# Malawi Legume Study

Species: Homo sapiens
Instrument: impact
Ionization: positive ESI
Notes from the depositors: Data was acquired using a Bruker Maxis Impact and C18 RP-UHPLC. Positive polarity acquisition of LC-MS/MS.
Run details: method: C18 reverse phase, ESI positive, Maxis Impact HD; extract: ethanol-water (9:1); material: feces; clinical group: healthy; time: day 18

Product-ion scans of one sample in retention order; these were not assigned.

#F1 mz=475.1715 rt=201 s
```text
179.022 (6)
211.126 (11)
212.137 (7)
225.101 (7)
239.125 (9)
258.134 (8)
271.144 (7)
285.117 (7)
299.141 (100)
300.143 (34)
382.176 (6)
414.057 (6)
473.206 (7)
475.172 (71)
```

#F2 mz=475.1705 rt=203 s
```text
166.086 (4)
212.135 (5)
225.103 (6)
226.113 (5)
239.121 (9)
271.147 (8)
285.121 (5)
299.097 (7)
299.140 (100)
300.141 (22)
301.140 (5)
378.991 (4)
475.173 (58)
```

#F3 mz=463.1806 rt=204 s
```text
137.004 (10)
259.985 (11)
332.960 (10)
333.024 (13)
350.113 (12)
389.002 (10)
394.148 (11)
400.261 (11)
405.393 (10)
419.121 (11)
435.094 (14)
442.442 (11)
461.202 (14)
463.187 (100)
```

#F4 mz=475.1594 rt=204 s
```text
125.097 (4)
160.075 (4)
177.062 (7)
197.106 (6)
254.008 (4)
271.145 (8)
299.139 (100)
300.137 (5)
315.074 (5)
355.415 (4)
389.722 (5)
412.291 (5)
460.521 (4)
475.159 (27)
```

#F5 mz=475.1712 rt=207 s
```text
211.090 (5)
212.128 (5)
225.102 (5)
299.140 (100)
300.142 (22)
475.171 (52)
```

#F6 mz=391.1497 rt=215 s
```text
120.045 (10)
134.055 (10)
214.089 (11)
239.090 (11)
242.083 (10)
256.099 (28)
273.126 (13)
284.091 (26)
302.087 (11)
329.046 (9)
359.175 (9)
368.978 (10)
374.125 (32)
389.253 (100)
```

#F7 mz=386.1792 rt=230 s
```text
143.087 (13)
146.052 (9)
177.005 (11)
200.040 (8)
211.994 (11)
219.021 (9)
227.058 (12)
261.035 (8)
279.043 (28)
297.053 (11)
321.049 (43)
355.261 (18)
369.168 (11)
386.178 (100)
```

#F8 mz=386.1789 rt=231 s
```text
91.038 (10)
130.064 (10)
145.053 (11)
208.988 (10)
279.040 (29)
321.048 (27)
345.151 (12)
353.235 (15)
355.261 (26)
368.676 (20)
371.264 (17)
377.168 (14)
381.008 (11)
386.177 (100)
```

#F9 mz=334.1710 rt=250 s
```text
149.059 (36)
150.064 (29)
157.104 (32)
159.001 (28)
180.136 (33)
209.009 (56)
231.968 (32)
259.933 (56)
278.008 (37)
316.164 (100)
316.674 (46)
322.211 (34)
331.888 (44)
332.097 (41)
```

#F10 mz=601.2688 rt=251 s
```text
123.006 (10)
162.056 (10)
257.090 (15)
297.128 (11)
299.139 (100)
300.144 (28)
303.132 (28)
332.984 (11)
423.340 (13)
510.285 (11)
526.195 (10)
582.221 (14)
598.255 (10)
598.710 (10)
```

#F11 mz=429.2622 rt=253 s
```text
225.164 (3)
267.174 (3)
271.109 (3)
274.105 (3)
283.176 (3)
335.131 (3)
340.271 (3)
371.265 (6)
376.047 (3)
376.335 (3)
426.753 (4)
427.205 (4)
427.279 (3)
429.259 (100)
```

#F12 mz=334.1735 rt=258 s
```text
102.971 (20)
117.024 (35)
149.061 (39)
201.962 (21)
208.996 (43)
237.138 (26)
246.155 (61)
255.162 (72)
261.987 (21)
279.996 (23)
307.154 (23)
310.248 (21)
316.157 (45)
334.172 (100)
```

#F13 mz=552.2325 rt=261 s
```text
145.101 (8)
147.045 (11)
177.055 (10)
369.174 (8)
395.233 (14)
413.237 (40)
414.238 (7)
431.264 (8)
493.196 (20)
494.200 (11)
511.206 (38)
512.206 (10)
529.209 (100)
530.225 (35)
```

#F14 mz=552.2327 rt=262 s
```text
269.107 (10)
395.226 (26)
396.223 (12)
413.235 (31)
414.237 (14)
431.248 (19)
432.249 (11)
493.191 (24)
494.199 (8)
511.202 (17)
529.171 (8)
529.218 (100)
530.217 (47)
531.200 (11)
```

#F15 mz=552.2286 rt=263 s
```text
269.105 (9)
287.140 (6)
395.229 (15)
396.228 (11)
401.797 (5)
413.235 (39)
414.244 (8)
431.248 (26)
432.262 (5)
493.192 (24)
511.207 (26)
529.215 (100)
530.223 (18)
531.224 (10)
```

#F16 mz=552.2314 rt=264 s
```text
395.224 (30)
396.238 (13)
413.233 (56)
431.257 (11)
449.270 (11)
493.193 (19)
494.198 (14)
511.208 (51)
512.204 (12)
529.214 (100)
530.217 (29)
531.207 (29)
531.250 (12)
547.232 (13)
```

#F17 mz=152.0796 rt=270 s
```text
99.950 (14)
104.040 (15)
117.044 (24)
119.004 (13)
120.057 (15)
129.063 (100)
131.033 (12)
138.005 (12)
138.067 (61)
139.046 (14)
139.984 (10)
146.036 (19)
148.147 (13)
150.109 (13)
```

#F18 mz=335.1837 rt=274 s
```text
187.152 (7)
223.121 (8)
226.794 (7)
233.142 (7)
242.056 (7)
274.064 (8)
285.111 (7)
303.099 (9)
304.137 (9)
314.017 (8)
323.275 (8)
333.149 (9)
333.192 (7)
335.183 (100)
```

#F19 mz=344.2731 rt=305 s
```text
85.029 (100)
85.063 (7)
87.044 (6)
144.105 (12)
183.172 (11)
189.023 (6)
191.076 (6)
194.051 (5)
280.271 (6)
285.208 (27)
286.209 (15)
307.127 (5)
325.256 (7)
336.854 (7)
```

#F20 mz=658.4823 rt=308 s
```text
117.091 (58)
118.096 (21)
151.152 (11)
168.111 (9)
173.120 (15)
175.134 (100)
176.145 (17)
233.177 (43)
251.187 (11)
291.224 (20)
521.995 (10)
596.203 (10)
616.927 (10)
655.277 (13)
```

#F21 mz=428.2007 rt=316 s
```text
156.036 (40)
189.169 (19)
203.020 (12)
263.059 (19)
279.035 (15)
285.240 (67)
309.039 (21)
347.168 (26)
348.183 (12)
410.148 (11)
423.085 (12)
426.133 (13)
426.269 (12)
428.204 (100)
```

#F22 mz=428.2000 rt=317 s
```text
136.920 (6)
147.115 (6)
158.995 (11)
191.040 (7)
216.062 (6)
233.032 (8)
254.060 (7)
263.060 (6)
275.151 (6)
285.240 (10)
341.136 (5)
375.973 (6)
426.269 (13)
428.204 (100)
```

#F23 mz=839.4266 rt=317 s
```text
146.050 (9)
300.033 (11)
348.096 (14)
375.323 (12)
427.218 (10)
433.860 (9)
484.234 (9)
525.371 (10)
693.366 (13)
732.991 (9)
770.410 (9)
774.947 (9)
776.585 (11)
839.431 (100)
```

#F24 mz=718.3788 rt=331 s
```text
103.040 (13)
117.089 (5)
146.078 (11)
155.020 (5)
183.005 (8)
244.060 (5)
281.044 (7)
286.067 (9)
327.052 (6)
352.080 (6)
370.090 (11)
388.101 (46)
389.100 (9)
718.377 (100)
```

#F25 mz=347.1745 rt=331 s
```text
97.030 (9)
156.042 (17)
159.030 (9)
170.979 (9)
183.037 (10)
191.040 (9)
195.116 (11)
228.059 (18)
266.142 (16)
279.042 (14)
293.052 (13)
310.949 (10)
321.107 (9)
347.173 (100)
```

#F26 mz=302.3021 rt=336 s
```text
81.069 (5)
109.102 (4)
211.203 (8)
236.209 (5)
252.269 (13)
253.275 (9)
254.289 (7)
264.269 (9)
265.274 (6)
266.303 (5)
282.280 (100)
283.284 (27)
284.292 (25)
300.290 (6)
```

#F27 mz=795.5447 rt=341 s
```text
290.990 (2)
371.780 (1)
392.171 (3)
442.258 (2)
448.022 (2)
479.985 (2)
515.606 (2)
602.042 (2)
707.109 (1)
765.427 (2)
791.605 (2)
792.606 (3)
793.941 (2)
795.548 (100)
```

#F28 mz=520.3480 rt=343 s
```text
101.074 (8)
184.074 (100)
275.047 (8)
303.087 (7)
304.987 (9)
337.278 (8)
374.718 (8)
399.235 (7)
401.303 (10)
411.979 (8)
439.292 (8)
478.154 (7)
518.334 (8)
520.349 (29)
```

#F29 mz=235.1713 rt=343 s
```text
84.081 (9)
117.990 (7)
135.116 (7)
152.953 (5)
179.110 (15)
180.111 (7)
192.969 (8)
193.158 (8)
197.017 (9)
204.912 (6)
212.987 (6)
216.179 (7)
235.169 (100)
```

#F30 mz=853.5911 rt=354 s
```text
84.044 (10)
173.982 (12)
174.987 (11)
184.071 (19)
186.228 (11)
275.992 (11)
556.838 (12)
620.074 (12)
639.214 (14)
663.125 (11)
730.087 (12)
783.974 (11)
821.537 (10)
853.587 (100)
```

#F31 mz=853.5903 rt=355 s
```text
118.995 (5)
157.098 (4)
169.098 (5)
184.077 (8)
236.994 (5)
295.201 (5)
316.300 (5)
354.711 (5)
454.292 (11)
462.217 (5)
717.017 (7)
761.000 (5)
836.328 (5)
853.583 (100)
```

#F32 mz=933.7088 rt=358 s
```text
243.090 (4)
261.102 (8)
319.196 (5)
337.206 (45)
338.210 (10)
343.222 (8)
355.217 (87)
356.219 (18)
373.228 (13)
635.457 (100)
636.461 (41)
637.464 (6)
```

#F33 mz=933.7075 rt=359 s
```text
243.092 (4)
261.103 (6)
319.195 (5)
337.205 (40)
338.204 (9)
343.224 (5)
355.217 (92)
356.219 (22)
373.229 (12)
635.458 (100)
636.460 (54)
637.457 (11)
```

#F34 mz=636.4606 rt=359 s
```text
243.091 (14)
261.099 (10)
319.197 (21)
337.099 (7)
337.208 (66)
338.112 (8)
338.209 (19)
341.208 (9)
355.217 (100)
355.309 (7)
356.224 (22)
373.228 (12)
609.013 (6)
636.465 (33)
```

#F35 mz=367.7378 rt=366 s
```text
104.103 (21)
154.944 (18)
162.949 (17)
167.042 (32)
198.848 (19)
228.977 (18)
275.157 (87)
276.160 (29)
277.154 (100)
286.160 (32)
293.163 (26)
294.181 (17)
303.149 (24)
314.075 (23)
```

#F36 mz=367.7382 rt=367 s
```text
104.106 (20)
125.001 (12)
163.018 (13)
172.952 (12)
184.073 (20)
246.989 (13)
257.143 (25)
268.154 (41)
275.155 (100)
277.156 (58)
286.167 (18)
293.165 (15)
303.156 (33)
348.286 (15)
```

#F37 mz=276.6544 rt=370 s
```text
95.085 (38)
104.104 (40)
107.083 (38)
123.117 (100)
125.006 (74)
136.007 (57)
137.002 (57)
147.028 (65)
149.023 (54)
167.041 (51)
167.150 (45)
187.133 (42)
219.016 (38)
264.135 (83)
```

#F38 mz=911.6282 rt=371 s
```text
104.105 (7)
110.065 (6)
216.141 (5)
268.114 (6)
299.145 (8)
317.064 (6)
503.334 (6)
507.105 (6)
518.322 (15)
519.336 (6)
621.649 (6)
631.148 (6)
909.472 (8)
911.628 (100)
```

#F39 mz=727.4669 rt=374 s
```text
169.087 (3)
184.075 (4)
186.099 (3)
227.154 (3)
327.194 (4)
385.122 (4)
420.206 (4)
464.234 (4)
520.333 (3)
641.365 (4)
642.356 (5)
664.059 (4)
724.513 (4)
727.463 (100)
```

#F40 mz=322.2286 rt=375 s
```text
81.071 (4)
112.029 (55)
121.034 (14)
131.002 (8)
149.014 (13)
167.022 (6)
211.206 (5)
217.128 (61)
219.127 (4)
223.050 (22)
285.173 (7)
303.185 (21)
304.193 (5)
322.229 (100)
```

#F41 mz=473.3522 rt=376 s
```text
112.029 (19)
217.128 (14)
223.049 (6)
303.189 (9)
322.228 (100)
322.730 (41)
323.231 (8)
```

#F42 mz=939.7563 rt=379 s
```text
321.213 (10)
339.222 (49)
340.226 (11)
345.239 (17)
357.233 (56)
358.236 (11)
375.242 (26)
376.247 (6)
639.490 (100)
640.492 (45)
641.496 (10)
```

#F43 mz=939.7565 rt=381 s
```text
321.211 (7)
339.222 (35)
340.228 (7)
345.241 (5)
357.233 (49)
358.236 (10)
375.245 (20)
376.247 (5)
639.490 (100)
640.492 (41)
641.484 (11)
```

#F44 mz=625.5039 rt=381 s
```text
322.230 (12)
322.731 (6)
323.257 (40)
324.259 (7)
325.237 (86)
326.239 (10)
473.353 (9)
540.009 (8)
622.029 (100)
623.032 (19)
```

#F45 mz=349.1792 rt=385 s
```text
103.036 (6)
132.100 (5)
148.055 (7)
149.014 (6)
231.175 (8)
233.200 (8)
234.900 (5)
269.133 (6)
282.920 (6)
290.179 (7)
301.895 (5)
338.728 (11)
347.303 (7)
349.179 (100)
```

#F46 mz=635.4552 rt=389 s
```text
219.135 (4)
321.236 (7)
337.106 (36)
337.206 (16)
338.107 (5)
338.201 (5)
355.217 (95)
356.177 (5)
356.221 (29)
359.217 (4)
373.189 (5)
373.231 (89)
374.233 (13)
635.457 (100)
```

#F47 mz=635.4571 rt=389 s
```text
321.244 (11)
337.106 (50)
337.209 (23)
338.109 (6)
338.204 (5)
343.225 (4)
355.217 (86)
356.221 (23)
357.221 (4)
373.188 (5)
373.229 (68)
374.229 (21)
396.247 (4)
635.456 (100)
```

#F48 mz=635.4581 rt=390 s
```text
86.095 (8)
299.187 (8)
321.250 (17)
337.105 (53)
337.205 (7)
338.103 (15)
338.215 (7)
355.217 (100)
356.218 (36)
359.220 (8)
373.231 (55)
374.233 (13)
549.721 (7)
635.454 (57)
```

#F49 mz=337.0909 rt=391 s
```text
80.951 (66)
83.083 (77)
121.062 (66)
149.012 (69)
156.166 (94)
202.873 (57)
216.085 (60)
217.038 (71)
221.192 (74)
259.119 (74)
263.979 (80)
279.132 (100)
298.136 (100)
301.092 (77)
```

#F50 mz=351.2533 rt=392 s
```text
95.085 (38)
135.119 (43)
144.993 (38)
149.096 (41)
179.086 (38)
184.068 (38)
196.213 (43)
224.965 (41)
235.049 (43)
236.151 (41)
292.011 (41)
312.204 (44)
331.312 (100)
349.287 (43)
```

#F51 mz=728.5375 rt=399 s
```text
243.144 (7)
337.206 (9)
374.259 (43)
374.762 (22)
375.263 (7)
377.268 (100)
378.272 (16)
551.399 (16)
551.900 (11)
```

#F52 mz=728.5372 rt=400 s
```text
243.145 (8)
337.207 (8)
374.260 (44)
374.762 (23)
375.264 (8)
377.267 (100)
378.271 (13)
551.401 (17)
551.901 (14)
```

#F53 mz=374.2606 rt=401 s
```text
95.085 (6)
130.999 (5)
149.013 (11)
197.124 (4)
206.121 (7)
223.047 (4)
243.147 (9)
245.232 (6)
263.239 (8)
319.194 (4)
337.210 (21)
338.198 (4)
340.215 (6)
374.259 (100)
```

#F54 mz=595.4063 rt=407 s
```text
317.182 (61)
318.184 (17)
335.190 (100)
336.197 (12)
```

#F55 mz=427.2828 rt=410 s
```text
85.029 (9)
85.062 (3)
95.091 (3)
107.093 (5)
120.081 (4)
166.096 (4)
215.970 (3)
235.048 (3)
311.297 (4)
322.832 (4)
376.205 (3)
385.194 (3)
409.356 (3)
427.283 (100)
```

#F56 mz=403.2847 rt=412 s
```text
143.014 (7)
151.116 (7)
184.073 (8)
189.165 (6)
222.951 (6)
241.138 (6)
247.930 (6)
265.845 (6)
270.121 (6)
303.182 (6)
329.945 (12)
346.994 (7)
349.004 (8)
403.282 (100)
```

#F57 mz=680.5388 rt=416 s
```text
231.145 (5)
350.260 (11)
350.762 (5)
353.268 (100)
354.271 (13)
515.400 (8)
515.902 (5)
```

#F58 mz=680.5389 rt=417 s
```text
231.145 (4)
350.260 (13)
350.762 (5)
353.268 (100)
354.271 (13)
515.400 (6)
515.903 (5)
```

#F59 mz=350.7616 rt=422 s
```text
95.048 (16)
112.030 (27)
114.024 (15)
121.033 (17)
167.024 (53)
219.149 (15)
223.050 (56)
239.241 (18)
314.157 (16)
314.214 (20)
314.280 (18)
331.214 (68)
349.230 (18)
350.762 (100)
```

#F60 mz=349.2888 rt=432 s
```text
132.976 (66)
163.118 (77)
179.144 (100)
213.045 (45)
231.046 (36)
253.062 (59)
257.109 (43)
265.156 (41)
293.198 (64)
295.150 (41)
320.140 (55)
330.088 (48)
331.213 (89)
347.168 (73)
```
